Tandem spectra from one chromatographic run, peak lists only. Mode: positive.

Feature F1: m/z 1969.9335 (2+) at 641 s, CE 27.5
3419.4084,5.8
1542.1372,9.9
1473.7327,4.8
1238.2234,4.7
809.5856,7.9
808.5829,22.1
783.5710,31.0
782.5703,100.0
749.5081,10.4
724.4985,14.9
723.4954,54.8
625.5161,14.5
600.5086,15.0
599.5031,49.8
578.5237,5.6
577.5230,12.4

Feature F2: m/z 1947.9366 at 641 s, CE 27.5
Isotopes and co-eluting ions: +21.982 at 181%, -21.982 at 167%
1074.0115,10.1
1069.7439,10.5
808.5833,17.2
783.5732,17.8
782.5654,68.4
749.5125,21.3
724.4945,11.7
723.4985,64.8
649.5178,20.0
625.5169,11.9
600.5046,13.4
599.5034,100.0
590.2401,9.7
577.5221,32.8
575.5807,8.9
485.1784,9.2
381.4927,7.3
256.3140,6.5
236.1306,6.9
198.2559,7.8
198.0894,15.2
184.0738,51.9
146.9822,59.9

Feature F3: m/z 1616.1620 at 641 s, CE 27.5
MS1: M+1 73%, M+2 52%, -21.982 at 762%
803.2126,24.5
797.5156,35.1
782.5743,40.7
723.4970,34.9
673.5220,100.0
642.5688,27.2
599.5050,71.7
425.8813,21.9
391.3658,20.3
265.5804,18.9
261.3939,16.2
196.9460,17.4
184.0731,39.4
177.6862,15.7
146.9815,59.4
119.5053,11.3

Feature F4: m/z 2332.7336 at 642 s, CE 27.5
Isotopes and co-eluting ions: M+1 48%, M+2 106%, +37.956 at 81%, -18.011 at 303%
2096.5999,14.1
1430.9763,14.0
1221.0546,12.3
1177.8724,11.2
783.5753,43.1
782.5706,63.0
749.5210,14.0
724.5035,34.1
723.4944,53.4
601.5084,23.5
600.5066,35.1
599.5033,77.4
578.5283,15.2
577.5245,15.0
358.1707,9.7
311.5926,9.1
259.8062,9.1
198.0894,17.4
184.0738,100.0
182.4058,7.3
181.4352,6.9
174.0396,7.4
165.5358,6.0
160.3305,7.2

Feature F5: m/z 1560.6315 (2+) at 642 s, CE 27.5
1973.4277,64.0
961.5282,50.5
783.5835,57.3
741.4749,58.9
599.5020,75.4
504.3469,100.0
493.9429,45.1
344.0095,41.5
222.5571,35.4

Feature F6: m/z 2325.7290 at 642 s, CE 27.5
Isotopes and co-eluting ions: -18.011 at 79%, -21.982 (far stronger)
1413.8265,19.2
1046.1196,16.2
996.0228,17.7
850.3395,17.5
783.5765,34.7
782.5707,100.0
723.4937,80.3
600.5069,23.2
599.5051,76.7
595.5938,17.1
577.5204,38.4
315.4381,12.8
313.9667,13.5
198.0903,20.3
184.0737,63.5

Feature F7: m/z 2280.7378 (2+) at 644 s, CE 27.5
2487.1848,13.6
1600.3558,16.7
1520.1661,22.7
1484.6909,11.7
1413.5591,11.8
1306.8795,11.4
823.7297,11.9
812.7966,9.3
800.7034,12.2
782.5735,14.1
761.5986,18.1
760.5870,100.0
507.4151,12.6
425.7539,8.7
382.2817,8.7

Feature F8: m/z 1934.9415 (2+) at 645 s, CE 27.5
1542.1571,6.2
809.5860,8.0
808.5850,25.0
784.5698,4.7
783.5719,32.6
782.5694,100.0
750.5131,4.3
749.5109,14.8
724.4995,17.3
723.4958,55.6
626.5238,5.4
625.5190,14.2
603.5388,4.0
600.5067,16.7
599.5027,57.3
578.5239,5.3
577.5204,16.4

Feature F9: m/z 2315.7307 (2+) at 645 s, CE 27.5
1568.1705,5.0
1543.1494,5.9
1542.1682,8.2
808.5864,18.1
783.5704,34.1
782.5690,100.0
774.6025,4.2
749.5085,10.8
724.5006,11.9
723.4959,52.0
625.5203,8.9
600.5093,10.8
599.5029,44.6
577.5188,12.5

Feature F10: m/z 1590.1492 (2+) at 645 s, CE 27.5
809.5903,9.5
808.5776,26.7
784.5783,8.3
783.5758,42.1
782.5704,100.0
750.5143,10.6
749.5123,13.6
724.5025,22.5
723.4957,55.7
626.5221,8.1
625.5208,20.9
600.5072,20.3
599.5029,59.8
583.5822,6.6
577.5203,19.6
558.5076,5.4
286.2058,4.1

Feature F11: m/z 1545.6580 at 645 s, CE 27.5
600.5068,4.7
599.5065,4.3
184.0740,100.0
146.9822,7.4

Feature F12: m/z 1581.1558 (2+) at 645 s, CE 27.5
2977.2441,8.7
833.5926,17.9
832.5869,22.9
810.5828,9.5
809.5952,18.3
808.5794,40.4
784.5790,8.2
783.5728,43.1
782.5707,100.0
774.5170,15.5
773.5154,24.7
750.5177,15.8
749.5106,33.3
724.5037,24.1
723.4982,58.2
650.5206,18.6
649.5170,29.5
626.5215,15.1
625.5175,40.5
603.5374,10.4
600.5084,27.0
599.5038,69.5
577.5228,20.4
327.0962,5.3

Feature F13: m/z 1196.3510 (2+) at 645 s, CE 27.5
2379.4717,7.0
2024.5437,7.4
1548.2599,5.8
1479.8495,6.5
1267.4634,6.2
910.1627,6.8
783.5722,31.5
782.5703,100.0
724.4991,17.8
723.4957,57.2
640.3354,5.1
600.5074,23.4
599.5035,78.0
577.5199,28.4
403.9944,4.6
190.4090,4.0

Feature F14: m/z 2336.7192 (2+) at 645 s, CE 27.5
4587.3193,13.8
3468.2075,14.5
808.5968,12.1
784.5611,10.9
783.5753,41.6
782.5689,100.0
770.0478,10.3
744.9680,12.6
724.4991,14.1
723.4960,62.9
710.5727,11.3
600.5042,15.3
599.4988,41.9
568.2432,9.8
507.4240,14.5
320.9124,9.4

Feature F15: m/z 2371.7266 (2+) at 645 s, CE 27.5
1757.7682,9.8
938.1545,9.5
808.5858,12.6
784.5781,9.9
783.5734,50.3
782.5677,100.0
749.5195,17.6
724.4999,20.9
723.5018,54.6
649.5268,9.5
625.5186,8.9
600.5039,10.6
599.5049,48.7
578.5258,7.5
577.5179,9.3
375.9565,7.6

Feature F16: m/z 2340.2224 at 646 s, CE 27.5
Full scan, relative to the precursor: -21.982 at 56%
2207.5247,13.8
2206.4309,12.4
1600.1304,14.9
1237.2788,11.5
1018.5589,12.4
924.5984,13.5
832.5838,17.0
808.5994,14.6
783.5773,28.1
782.5679,87.2
773.5031,14.0
736.7347,10.3
724.5035,19.9
723.4941,75.7
649.5203,21.9
625.5222,19.3
600.5109,23.6
599.5010,100.0
577.5223,24.6
535.1784,9.7
533.0054,10.7
466.3738,10.7
210.2347,7.2
198.0897,21.0
184.0733,36.3
167.8755,5.9

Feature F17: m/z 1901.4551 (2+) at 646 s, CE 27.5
782.5677,36.8
761.5969,29.9
760.5915,100.0
679.1378,27.4
599.5091,29.5
425.7695,24.0
270.3068,20.9

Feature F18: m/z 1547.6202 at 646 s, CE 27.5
185.0775,6.6
184.0740,100.0

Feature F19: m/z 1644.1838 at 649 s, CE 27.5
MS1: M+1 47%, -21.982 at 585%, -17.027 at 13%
834.5882,14.2
833.5917,28.2
832.5861,18.4
775.5150,14.2
774.5128,33.9
773.5126,28.1
651.5248,36.0
650.5222,100.0
649.5184,81.6
628.5424,8.1
627.5398,6.3
489.2410,4.9
341.3063,7.6
198.0894,7.2
184.0739,54.1
146.9822,41.7

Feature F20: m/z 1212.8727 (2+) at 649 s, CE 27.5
833.5889,13.9
832.5858,43.9
783.5772,7.4
782.5695,24.2
774.5138,17.1
773.5111,43.8
724.5028,5.4
723.4958,19.4
650.5229,30.1
649.5189,100.0
627.5356,10.0
600.5090,7.4
599.5040,27.1
577.5195,9.9
489.2410,5.3
341.3070,5.1

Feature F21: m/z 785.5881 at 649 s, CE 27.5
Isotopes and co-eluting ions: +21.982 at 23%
185.0774,9.4
184.0740,100.0
86.0967,4.9

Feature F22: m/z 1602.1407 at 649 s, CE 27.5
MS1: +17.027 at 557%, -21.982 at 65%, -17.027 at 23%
184.0740,100.0

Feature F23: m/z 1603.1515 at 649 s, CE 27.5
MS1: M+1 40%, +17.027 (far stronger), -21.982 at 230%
185.0766,4.9
184.0740,100.0

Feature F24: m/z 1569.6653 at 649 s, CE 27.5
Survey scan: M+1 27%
184.0740,100.0

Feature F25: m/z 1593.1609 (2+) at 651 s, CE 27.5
2880.2742,6.6
1593.1664,6.3
1296.9026,5.1
833.5886,57.8
832.5840,65.7
783.5718,52.1
782.5703,85.9
774.5120,41.5
773.5129,62.4
724.5005,38.5
723.4958,50.0
650.5223,77.2
649.5194,100.0
627.5368,7.6
600.5073,31.9
599.5028,73.3
578.5266,10.0
577.5164,18.1
348.3679,4.2

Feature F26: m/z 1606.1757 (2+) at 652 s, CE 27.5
833.5848,25.0
832.7299,5.4
832.5835,69.6
824.6310,5.7
811.6033,9.7
810.6015,31.4
809.5844,7.7
808.5864,9.4
783.5756,12.6
782.5654,28.3
774.5116,24.4
773.5123,52.5
760.5901,11.2
749.5157,9.9
724.4987,5.4
723.4923,20.1
650.5226,34.7
649.5197,100.0
627.5392,10.5
625.5194,6.5
600.5092,7.0
599.5057,15.3
577.5228,5.9
526.3301,12.4
506.3628,5.6
346.8311,4.2

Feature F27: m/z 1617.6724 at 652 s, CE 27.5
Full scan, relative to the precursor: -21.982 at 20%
1342.0198,4.3
833.5867,9.2
832.5842,28.1
824.2612,4.3
782.5771,8.1
774.5214,9.4
773.5113,43.2
749.5211,5.4
723.4976,14.2
650.5233,21.2
649.5189,100.0
627.5428,7.9
625.5197,6.5
599.5020,17.8
341.3075,6.5
198.0895,5.0
184.0742,12.0
146.9823,38.2

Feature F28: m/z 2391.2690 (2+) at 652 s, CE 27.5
3914.0532,13.9
3547.4314,15.4
2871.4949,14.0
951.5299,11.4
833.5861,32.7
832.5880,100.0
810.6074,13.5
809.5840,16.1
808.5895,26.6
783.5798,12.4
782.5717,57.8
773.5168,48.7
749.5126,15.8
723.4977,40.5
650.5142,13.0
649.5162,63.6
625.5227,19.2
613.4413,10.5
599.5089,31.7
582.5914,11.9
474.3635,9.8
332.9731,9.7

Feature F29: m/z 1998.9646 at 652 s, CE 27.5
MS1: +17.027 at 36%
1807.5693,8.2
1301.1061,7.0
833.5951,17.6
832.5870,43.8
808.5899,6.5
783.5744,15.7
782.5736,34.8
774.5203,29.6
773.5159,41.7
749.5126,8.8
724.5039,17.1
723.4955,31.7
651.5259,15.3
650.5222,57.2
649.5173,100.0
625.5125,8.4
600.5062,18.5
599.5065,33.6
577.5203,14.6
397.2847,5.6
341.3073,13.3
312.3159,5.1
231.4312,4.7
198.0892,21.6
184.0737,77.0
146.9823,58.0

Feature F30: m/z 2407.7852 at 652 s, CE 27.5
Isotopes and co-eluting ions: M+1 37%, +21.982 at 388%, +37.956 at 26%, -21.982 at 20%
810.6035,6.9
185.0776,5.8
184.0739,100.0

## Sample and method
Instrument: Thermo Q Exactive Orbitrap
Study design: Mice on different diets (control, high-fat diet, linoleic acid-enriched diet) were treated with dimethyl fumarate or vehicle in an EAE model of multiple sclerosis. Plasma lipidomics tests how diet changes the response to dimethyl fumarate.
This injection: run type: pooled QC; chromatography: Reversed phase; Thermo Acclaim C30 (150 x 2.1mm,3um); material: Blood (plasma)
Title: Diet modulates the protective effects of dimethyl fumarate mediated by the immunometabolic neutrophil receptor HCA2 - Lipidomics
